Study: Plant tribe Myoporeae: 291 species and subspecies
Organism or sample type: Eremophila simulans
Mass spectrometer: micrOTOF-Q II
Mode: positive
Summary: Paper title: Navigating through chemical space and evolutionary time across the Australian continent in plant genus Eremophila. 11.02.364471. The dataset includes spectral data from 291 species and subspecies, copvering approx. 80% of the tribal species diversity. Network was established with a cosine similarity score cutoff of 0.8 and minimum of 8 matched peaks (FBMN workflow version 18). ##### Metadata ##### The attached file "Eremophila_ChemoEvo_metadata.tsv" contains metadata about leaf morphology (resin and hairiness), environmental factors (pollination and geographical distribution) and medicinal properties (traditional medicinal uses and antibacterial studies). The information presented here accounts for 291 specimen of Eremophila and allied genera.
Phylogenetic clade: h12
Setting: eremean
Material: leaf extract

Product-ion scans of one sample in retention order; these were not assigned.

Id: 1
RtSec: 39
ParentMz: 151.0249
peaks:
66.018|38%
68.017|6%
68.983|100%
69.982|17%
70.979|13%
82.013|30%
83.013|5%
84.012|5%
86.994|30%
96.989|26%
97.989|5%
100.023|5%
110.007|47%
112.003|7%
128.019|29%
130.020|5%

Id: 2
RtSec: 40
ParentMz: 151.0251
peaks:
66.019|33%
68.981|100%
69.983|11%
70.979|14%
82.015|19%
86.992|20%
96.987|9%
110.009|47%
111.009|5%
112.008|6%
128.019|19%
129.023|8%

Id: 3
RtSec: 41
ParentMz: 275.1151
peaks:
85.031|6%
95.060|47%
112.084|15%
113.071|100%
190.100|5%

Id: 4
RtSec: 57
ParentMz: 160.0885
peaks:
70.065|10%
89.036|12%
98.096|100%
99.019|4%
99.097|13%
131.092|4%

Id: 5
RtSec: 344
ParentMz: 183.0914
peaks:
67.054|23%
68.056|8%
81.073|13%
95.087|6%
107.085|7%
109.103|100%
137.096|49%
138.105|5%
148.083|6%

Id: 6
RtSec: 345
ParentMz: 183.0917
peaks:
67.055|29%
79.053|6%
81.071|15%
91.053|4%
95.085|4%
109.102|100%
110.103|8%
119.089|5%
124.084|5%
137.097|69%
138.103|8%

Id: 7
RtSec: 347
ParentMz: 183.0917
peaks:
67.054|37%
81.069|20%
91.051|6%
109.101|100%
110.103|9%
119.081|4%
137.095|53%
138.100|8%

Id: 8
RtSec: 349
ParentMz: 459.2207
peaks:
121.101|6%
149.094|100%
150.096|11%
167.108|19%
168.108|7%
168.137|4%
293.138|22%
311.156|26%
312.154|9%

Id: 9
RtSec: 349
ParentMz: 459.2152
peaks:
93.074|9%
97.031|9%
121.101|8%
122.103|6%
149.096|100%
150.098|11%
151.093|6%
167.108|31%
168.114|6%
293.134|16%
311.150|44%
312.147|12%
361.158|5%

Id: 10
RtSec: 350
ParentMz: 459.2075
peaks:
111.043|5%
113.059|5%
149.095|100%
150.094|14%
167.104|20%
177.058|7%
293.138|14%
311.143|22%
312.155|7%

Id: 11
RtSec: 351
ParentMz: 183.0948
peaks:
67.054|36%
79.055|5%
81.068|19%
109.101|100%
110.105|9%
137.095|56%

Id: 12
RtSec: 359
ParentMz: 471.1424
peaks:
71.048|32%
85.028|36%
129.053|22%
147.065|9%
163.039|100%
164.044|12%
325.093|10%

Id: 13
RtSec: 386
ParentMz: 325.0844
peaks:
89.038|10%
95.065|5%
97.028|7%
99.039|5%
105.071|5%
107.047|6%
117.027|6%
145.027|13%
147.077|14%
163.039|100%
164.045|10%
179.118|6%
185.107|5%
187.129|7%
197.111|5%
199.113|5%
213.129|7%
213.165|6%
215.137|7%
231.146|7%
233.121|8%
247.127|7%
261.152|8%
265.137|5%
270.104|5%

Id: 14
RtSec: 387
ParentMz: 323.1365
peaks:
83.058|6%
85.027|10%
89.039|9%
97.029|7%
99.047|9%
101.063|9%
128.060|6%
133.067|7%
135.055|10%
145.027|17%
146.068|7%
147.081|10%
149.094|7%
159.078|22%
159.140|7%
163.039|100%
169.103|7%
177.059|7%
183.114|6%
201.126|10%
213.121|8%
223.109|6%
230.117|7%
233.154|9%
241.126|10%
259.155|7%
261.146|7%
269.121|6%

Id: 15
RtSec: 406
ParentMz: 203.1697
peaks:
67.051|20%
69.070|12%
79.057|13%
81.069|25%
82.071|6%
91.053|29%
93.073|10%
94.069|11%
95.087|29%
105.070|100%
106.075|11%
107.082|24%
109.104|11%
117.064|14%
118.074|9%
119.085|75%
121.099|9%
130.080|6%
131.081|15%
132.091|5%
133.104|22%
133.139|7%
135.125|6%
145.102|15%
147.116|48%
159.117|20%
160.120|9%
161.132|9%

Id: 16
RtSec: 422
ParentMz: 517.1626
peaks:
137.058|10%
147.042|6%
177.054|100%
178.059|21%
179.071|23%
231.065|4%
321.095|10%
327.124|7%
337.092|5%
339.110|9%
341.102|4%
355.121|26%
356.119|13%
373.133|4%

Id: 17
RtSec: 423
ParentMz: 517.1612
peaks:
137.062|5%
145.028|6%
147.043|14%
177.054|100%
178.057|13%
179.074|18%
231.064|8%
321.111|10%
322.111|5%
327.127|10%
339.104|5%
355.118|26%
356.129|6%

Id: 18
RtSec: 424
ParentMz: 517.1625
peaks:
137.061|10%
145.025|6%
147.044|11%
177.054|100%
178.057|13%
179.074|16%
195.067|5%
204.086|4%
249.084|6%
299.089|5%
321.103|9%
327.120|12%
339.107|7%
355.113|25%
356.143|5%
373.126|5%

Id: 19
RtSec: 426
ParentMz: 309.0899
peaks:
79.053|7%
89.037|5%
93.068|6%
99.041|5%
111.043|9%
117.038|6%
121.100|12%
123.084|5%
131.086|6%
135.041|5%
135.067|6%
145.030|20%
145.097|8%
147.042|6%
149.093|12%
163.039|100%
164.040|12%
187.146|7%
244.164|6%
247.110|6%
250.152|6%
272.212|6%

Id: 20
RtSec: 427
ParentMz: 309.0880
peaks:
81.061|5%
83.047|9%
93.071|8%
99.044|6%
107.047|7%
117.034|4%
135.041|16%
143.085|4%
145.032|6%
147.077|5%
149.095|15%
163.039|100%
163.124|6%
164.044|5%
173.099|4%
229.120|6%
245.143|5%

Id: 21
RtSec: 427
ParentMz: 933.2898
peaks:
163.035|28%
164.035|4%
239.103|5%
309.097|100%
310.101|16%
325.093|9%
325.145|6%
455.155|9%
456.212|4%

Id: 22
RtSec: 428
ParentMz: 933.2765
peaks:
83.054|4%
163.039|30%
309.097|100%
310.096|15%
325.092|17%
455.156|14%
456.172|5%

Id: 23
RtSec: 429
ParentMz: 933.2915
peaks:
163.039|32%
309.095|100%
310.100|13%
325.090|12%
326.086|5%
455.145|9%

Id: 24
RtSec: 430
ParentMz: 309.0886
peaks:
79.056|9%
83.049|6%
89.036|11%
93.071|7%
97.026|8%
105.068|8%
117.033|7%
117.081|5%
121.100|11%
131.059|7%
135.040|14%
145.024|8%
149.099|6%
157.122|7%
159.115|9%
163.039|100%
164.042|10%
164.072|10%
171.114|7%
225.154|7%
247.098|6%

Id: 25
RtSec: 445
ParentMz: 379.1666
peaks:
81.072|10%
93.063|6%
97.068|6%
121.064|37%
121.131|5%
133.072|8%
137.120|8%
149.059|100%
149.107|7%
150.062|8%
150.095|6%
159.042|7%
167.069|11%
177.056|60%
178.063|6%
187.134|5%
195.061|17%
201.138|9%
215.105|12%
243.174|8%
279.118|6%
279.184|6%
297.149|7%
299.153|9%
307.143|6%
318.179|5%

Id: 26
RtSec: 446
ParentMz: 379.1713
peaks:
121.062|17%
125.060|6%
149.059|100%
150.061|12%
159.044|6%
167.072|12%
171.078|9%
173.099|6%
177.053|62%
178.063|12%
185.103|7%
195.058|8%
214.085|6%
229.119|8%
249.121|7%
254.194|7%
271.159|5%
279.159|9%
281.168|8%
299.164|8%
317.171|10%
341.151|5%
345.172|7%
360.312|6%

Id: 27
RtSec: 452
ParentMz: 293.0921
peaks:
57.042|6%
73.028|12%
85.036|6%
93.068|8%
97.027|19%
107.082|7%
119.048|16%
125.093|6%
127.040|6%
135.079|5%
147.045|100%
148.046|19%
153.104|6%

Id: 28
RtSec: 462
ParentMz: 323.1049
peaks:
69.037|7%
81.066|8%
83.050|8%
85.063|6%
95.083|5%
105.065|6%
117.032|6%
129.068|5%
145.031|46%
145.095|7%
146.028|11%
149.074|7%
159.130|6%
163.041|14%
169.091|6%
173.096|7%
173.132|6%
177.053|100%
178.056|7%
187.111|8%
187.147|9%
227.143|6%

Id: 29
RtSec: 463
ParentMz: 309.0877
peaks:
135.045|10%
145.028|12%
163.039|100%
164.045|6%

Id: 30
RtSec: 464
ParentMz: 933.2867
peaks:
163.038|5%
291.084|21%
292.089|5%
309.097|100%
310.100|16%
455.156|5%

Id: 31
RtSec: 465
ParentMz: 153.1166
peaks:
65.037|9%
67.055|53%
69.068|10%
77.038|9%
79.054|27%
81.069|24%
91.056|10%
93.067|10%
95.083|5%
105.076|6%
107.086|10%
109.061|6%
109.101|100%
109.146|7%
110.105|12%
119.111|5%

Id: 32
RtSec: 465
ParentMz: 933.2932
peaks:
163.038|4%
291.086|21%
292.089|4%
309.097|100%
310.099|14%
455.153|4%

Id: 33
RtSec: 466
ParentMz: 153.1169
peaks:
65.037|4%
67.055|27%
69.070|10%
72.937|5%
77.038|13%
78.049|4%
79.054|11%
81.070|16%
91.053|12%
93.068|4%
95.087|8%
107.086|11%
109.101|100%
110.110|5%
133.103|5%

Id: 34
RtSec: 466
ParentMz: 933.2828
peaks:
163.038|5%
291.086|22%
292.093|5%
309.097|100%
310.099|16%
455.156|4%

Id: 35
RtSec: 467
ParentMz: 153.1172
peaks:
65.039|5%
67.055|52%
68.055|7%
69.071|9%
79.055|16%
81.069|14%
83.089|8%
91.053|17%
93.069|11%
95.087|8%
105.066|8%
107.085|27%
109.101|100%
110.107|13%
119.058|5%
135.121|5%

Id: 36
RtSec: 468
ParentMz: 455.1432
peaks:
71.048|13%
85.023|5%
118.084|4%
129.052|7%
135.079|4%
163.038|100%
164.047|13%
291.080|5%
291.141|4%

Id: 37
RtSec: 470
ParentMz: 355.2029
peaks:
79.050|12%
81.073|11%
95.088|14%
99.046|11%
105.076|14%
109.098|12%
119.084|14%
121.064|28%
123.116|12%
139.074|40%
149.097|14%
151.114|33%
152.112|10%
161.093|18%
177.091|14%
179.108|25%
189.089|13%
205.122|11%
217.114|12%
261.146|11%
261.180|16%
273.185|27%
274.191|10%
289.177|11%
291.195|35%
301.186|23%
319.189|100%
320.193|39%

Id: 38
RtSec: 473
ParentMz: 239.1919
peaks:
67.054|31%
69.068|16%
79.054|19%
81.069|73%
91.053|18%
93.069|35%
95.085|100%
96.088|9%
105.069|41%
107.084|69%
109.065|17%
109.101|46%
119.085|48%
121.102|33%
123.077|18%
123.115|19%
125.092|14%
133.101|38%
135.117|37%
137.095|44%
147.115|54%
148.120|10%
149.134|9%
151.111|37%
163.146|14%
165.128|20%
177.160|14%
203.173|18%

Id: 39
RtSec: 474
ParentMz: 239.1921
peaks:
67.053|32%
69.072|15%
79.053|15%
81.070|58%
91.054|14%
93.069|45%
95.085|100%
105.071|43%
107.085|69%
109.063|27%
109.100|69%
110.102|17%
119.086|83%
121.102|38%
123.079|19%
123.116|36%
125.097|18%
133.101|38%
135.117|38%
137.095|42%
147.116|57%
148.117|16%
151.113|30%
161.132|12%
163.148|17%
165.129|19%
203.179|37%
221.184|12%

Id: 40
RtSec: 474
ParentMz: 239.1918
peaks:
67.054|18%
69.069|26%
79.053|37%
81.069|67%
83.084|12%
91.057|21%
93.068|64%
95.086|100%
96.089|11%
97.100|12%
105.069|66%
107.086|69%
109.066|15%
109.101|70%
119.084|64%
121.102|40%
123.115|29%
125.094|19%
133.101|32%
135.116|39%
137.096|52%
147.117|59%
151.112|32%
161.134|14%
163.155|17%
165.130|21%
203.180|25%
221.189|18%

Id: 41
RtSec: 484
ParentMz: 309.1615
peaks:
81.068|13%
95.086|17%
105.070|16%
121.065|50%
123.079|18%
131.091|17%
135.080|17%
137.091|18%
143.087|28%
145.100|21%
147.081|19%
149.104|15%
157.103|14%
159.079|15%
161.096|14%
163.035|20%
171.081|26%
171.112|31%
185.103|16%
185.128|18%
187.116|15%
199.149|30%
209.131|15%
213.127|100%
214.127|20%
227.143|61%
231.148|29%
245.153|38%

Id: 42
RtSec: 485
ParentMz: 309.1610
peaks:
93.069|14%
105.067|17%
121.065|66%
123.080|18%
131.084|19%
135.081|27%
137.095|18%
143.084|17%
145.097|15%
147.078|22%
149.098|13%
157.100|20%
159.080|20%
163.037|14%
171.081|27%
171.115|14%
185.096|28%
185.130|20%
187.110|28%
199.150|38%
203.144|18%
213.126|100%
214.128|24%
217.156|19%
227.142|72%
228.148|15%
231.134|50%
245.151|37%

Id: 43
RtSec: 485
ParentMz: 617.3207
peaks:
227.144|9%
231.140|18%
245.157|12%
249.149|8%
263.163|5%
273.152|18%
274.152|4%
291.161|46%
292.164|10%
309.168|100%
310.172|15%

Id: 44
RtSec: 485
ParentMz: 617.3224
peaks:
213.126|4%
231.138|16%
245.152|13%
249.141|9%
263.164|8%
273.148|33%
274.154|5%
291.157|69%
292.162|13%
309.169|100%
310.171|16%

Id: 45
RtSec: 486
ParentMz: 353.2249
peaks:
69.069|45%
81.070|29%
95.088|22%
97.065|50%
105.070|41%
115.074|100%
119.085|56%
133.099|28%
137.096|61%
145.100|44%
147.082|22%
147.114|52%
159.120|22%
161.133|23%
173.129|43%
175.147|64%
203.141|34%
203.174|24%
213.165|30%
241.160|25%
249.181|24%
259.171|25%
271.208|23%
273.184|21%
289.217|52%
299.203|27%
317.209|51%
335.225|26%

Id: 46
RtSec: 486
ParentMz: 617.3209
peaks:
213.129|5%
227.142|8%
231.140|17%
245.153|14%
249.146|10%
263.164|7%
273.150|27%
274.154|7%
291.159|70%
292.162|14%
309.170|100%
310.175|19%

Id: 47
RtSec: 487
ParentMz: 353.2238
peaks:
69.070|24%
81.070|34%
95.084|29%
97.064|66%
105.069|45%
107.086|26%
115.075|100%
119.086|43%
121.100|27%
131.087|26%
133.103|41%
137.097|67%
145.101|38%
147.079|29%
147.113|41%
149.093|26%
159.115|32%
173.130|56%
175.148|55%
203.169|24%
213.166|26%
229.162|27%
241.161|24%
289.221|58%
299.197|40%
307.222|30%
317.209|62%
335.222|37%

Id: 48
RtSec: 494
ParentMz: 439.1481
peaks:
71.047|7%
85.028|13%
129.055|7%
147.044|100%
148.048|13%
201.057|7%
275.090|10%

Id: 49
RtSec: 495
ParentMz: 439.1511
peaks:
71.049|14%
85.032|8%
119.044|4%
129.055|5%
131.063|4%
147.044|100%
148.044|11%
203.096|4%
275.152|5%

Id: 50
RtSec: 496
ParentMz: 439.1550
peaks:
85.029|14%
107.050|5%
111.044|5%
119.046|8%
129.055|6%
147.044|100%
148.049|10%
157.110|5%
275.090|5%
323.149|6%
339.271|4%

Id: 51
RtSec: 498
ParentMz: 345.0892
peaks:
81.071|11%
93.068|19%
149.096|33%
159.077|18%
161.060|12%
163.036|12%
175.086|10%
183.121|10%
187.070|10%
187.100|13%
201.085|10%
205.088|19%
227.099|15%
238.162|10%
247.100|12%
284.070|27%
287.052|12%
297.039|17%
311.054|52%
311.162|25%
312.064|51%
313.068|12%
315.052|100%
316.073|16%
329.060|30%
329.177|11%
330.074|50%
331.077|15%
